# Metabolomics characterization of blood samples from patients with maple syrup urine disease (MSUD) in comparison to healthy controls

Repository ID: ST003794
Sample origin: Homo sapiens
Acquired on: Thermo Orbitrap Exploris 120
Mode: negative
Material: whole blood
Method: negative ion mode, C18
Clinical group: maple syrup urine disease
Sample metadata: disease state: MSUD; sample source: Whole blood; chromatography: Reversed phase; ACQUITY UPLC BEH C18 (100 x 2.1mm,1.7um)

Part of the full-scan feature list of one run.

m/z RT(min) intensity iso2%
82.0569 2.94 4.4e5 -
820.5112 2.94 1.6e5 -
842.5192 2.94 8.6e4 -
323.2957 2.94 5.5e4 -
846.6783 2.94 4.6e4 -
158.9391 2.95 7.5e5 -
595.5422 2.95 3.4e5 -
744.5557 2.95 3.4e5 -
381.3738 2.95 1.4e5 -
834.5860 2.95 5.9e4 -
838.4327 2.95 7.4e4 -
93.0614 2.95 5.5e4 -
831.6583 2.95 4.9e4 -
220.9601 2.95 4.9e4 -
288.9942 2.95 4.8e4 -
317.2507 2.95 4.4e4 -
808.5503 2.95 4.0e4 -
90.1708 2.95 3.9e5 -
681.4862 2.95 8.7e4 -
832.5469 2.95 5.7e4 -
219.0295 2.95 5.1e4 -
185.0819 2.95 4.2e4 -
120.0316 2.96 5.2e5 -
92.9500 2.96 1.3e5 -
858.5271 2.96 9.6e4 -
168.0302 2.96 5.2e4 -
143.0212 2.96 4.0e4 -
596.5455 2.96 1.4e5 -
147.9465 2.96 5.5e4 -
309.1344 2.96 4.4e4 -
690.5075 2.96 4.2e4 -
136.8917 2.97 2.5e5 -
185.1183 2.97 4.9e4 -
99.9258 2.97 4.7e4 -
369.3011 2.97 4.1e4 -
515.3896 2.97 8.5e4 -
522.3227 2.97 5.3e4 -
218.0319 2.97 5.2e4 -
301.2385 2.97 4.8e4 -
213.1496 2.97 4.8e4 -
150.0019 2.97 4.6e4 -
844.5333 2.97 4.4e4 -
682.4901 2.97 4.0e4 -
811.5124 2.98 2.3e5 -
218.9581 2.98 7.2e4 -
762.5289 2.98 6.9e4 -
68.0016 2.98 5.7e4 -
255.2417 2.98 5.5e4 -
763.5760 2.98 5.3e4 -
285.2072 2.98 5.2e4 -
411.3846 2.98 5.2e4 -
313.1755 2.98 5.2e4 -
914.5140 2.98 4.9e4 -
408.2787 2.98 4.0e4 -
196.0251 2.98 4.0e4 -
159.8352 2.99 5.0e4 -
759.6172 2.99 4.2e4 -
327.1913 2.99 4.2e4 -
112.0516 2.99 5.8e4 -
833.5143 3.00 3.7e5 -
856.6072 3.00 2.4e5 -
928.4687 3.00 8.5e4 -
841.6442 3.00 6.2e4 -
876.5967 3.00 6.0e4 -
185.0819 3.00 5.0e4 -
432.0210 3.00 4.3e4 -
707.5023 3.00 7.5e4 -
160.9115 3.00 6.0e4 -
843.5234 3.00 5.5e4 -
852.6086 3.00 4.4e4 -
707.5944 3.00 4.3e4 -
132.9002 3.00 4.2e4 -
125.9000 3.00 4.2e4 -
582.5298 3.00 4.1e4 -
850.4677 3.00 4.0e4 -
340.2033 3.00 2.4e5 -
202.6341 3.00 9.9e4 -
200.8589 3.00 7.4e4 -
204.0855 3.00 5.3e4 -
202.8847 3.00 4.9e4 -
910.4539 3.01 1.5e5 -
90.2823 3.01 1.5e5 -
161.9136 3.01 1.5e5 -
135.8948 3.01 9.1e4 -
204.9424 3.01 8.5e4 -
780.5665 3.01 8.0e4 -
183.1026 3.01 4.3e4 -
854.4977 3.01 5.1e5 19
926.4698 3.01 1.4e5 -
849.4876 3.01 8.4e4 -
822.6142 3.02 9.2e4 -
203.9461 3.02 5.1e4 -
811.5951 3.02 4.7e4 -
150.0019 3.02 4.6e4 -
101.9337 3.02 3.9e5 -
833.5515 3.02 6.6e4 -
156.9447 3.02 5.9e4 -
892.6073 3.02 4.8e4 -
211.9878 3.02 4.2e4 -
239.1289 3.02 4.1e4 -
